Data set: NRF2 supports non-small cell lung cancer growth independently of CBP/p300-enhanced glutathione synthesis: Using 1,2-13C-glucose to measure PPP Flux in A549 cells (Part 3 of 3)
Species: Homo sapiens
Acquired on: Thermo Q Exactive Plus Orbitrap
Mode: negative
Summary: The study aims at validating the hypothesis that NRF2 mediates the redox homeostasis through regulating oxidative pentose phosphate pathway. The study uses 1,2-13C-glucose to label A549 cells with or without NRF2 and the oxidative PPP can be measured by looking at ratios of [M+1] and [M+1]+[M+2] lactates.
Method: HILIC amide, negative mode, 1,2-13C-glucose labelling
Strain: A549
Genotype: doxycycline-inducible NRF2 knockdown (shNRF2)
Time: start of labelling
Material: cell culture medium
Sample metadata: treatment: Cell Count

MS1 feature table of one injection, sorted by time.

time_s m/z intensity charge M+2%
453 136.990 5.5e5 - -
453 125.899 2.0e5 - -
454 173.030 8.1e4 - -
454 125.899 2.0e5 - -
454 132.953 7.2e4 - -
455 155.063 1.1e5 - -
455 197.997 9.0e4 - -
455 123.901 5.7e5 - -
455 99.924 1.3e5 - -
456 96.968 8.2e5 - -
456 125.899 2.1e5 - -
456 116.933 5.3e5 - -
456 137.026 1.0e5 - -
456 76.969 1.2e5 - -
456 172.950 8.9e4 - -
456 116.923 8.7e4 - -
457 268.901 7.3e4 - -
458 430.836 7.1e4 - -
458 243.033 1.1e5 - -
458 116.933 4.6e5 - -
459 125.899 2.0e5 - -
459 116.923 9.3e4 - -
459 172.950 8.6e4 - -
460 137.026 8.3e4 - -
460 172.883 7.8e4 - -
460 154.938 1.2e5 - -
460 114.935 1.1e6 - -
460 142.019 2.7e5 - -
460 125.899 2.2e5 - -
460 76.969 1.4e5 - -
460 116.923 8.8e4 - -
461 96.968 8.2e5 - -
461 116.886 1.1e5 - -
461 116.933 4.9e5 - -
462 172.949 8.2e4 - -
462 169.876 1.0e5 - -
463 94.979 1.3e6 - -
464 172.951 7.8e4 - -
464 125.899 2.0e5 - -
465 154.940 1.0e5 - -
466 155.063 1.3e5 - -
466 76.969 1.3e5 - -
466 377.062 1.7e5 - -
466 173.031 8.6e4 - -
466 125.899 2.1e5 - -
467 116.923 9.3e4 - -
467 136.990 5.5e5 - -
468 169.876 1.1e5 - -
468 156.943 1.4e5 - -
468 154.938 1.2e5 - -
468 137.026 9.7e4 - -
468 172.884 8.2e4 - -
469 116.933 5.3e5 - -
469 125.899 2.2e5 - -
469 116.886 1.1e5 - -
470 155.005 2.9e5 - -
471 142.019 3.1e5 - -
471 94.979 1.3e6 - -
471 155.063 1.2e5 - -
472 116.933 5.3e5 - -
472 62.003 2.6e5 - -
472 125.899 2.0e5 - -
472 116.968 1.1e5 - -
472 383.317 7.4e4 - -
472 76.969 1.3e5 - -
472 137.026 8.8e4 - -
473 116.923 1.0e5 - -
473 173.031 8.1e4 - -
473 142.019 2.7e5 - -
474 125.899 2.5e5 - -
475 154.938 1.2e5 - -
475 116.886 1.1e5 - -
476 137.026 1.2e5 - -
477 173.031 7.3e4 - -
477 155.064 1.2e5 - -
477 116.969 1.0e5 - -
478 61.971 2.7e5 - -
478 125.899 1.8e5 - -
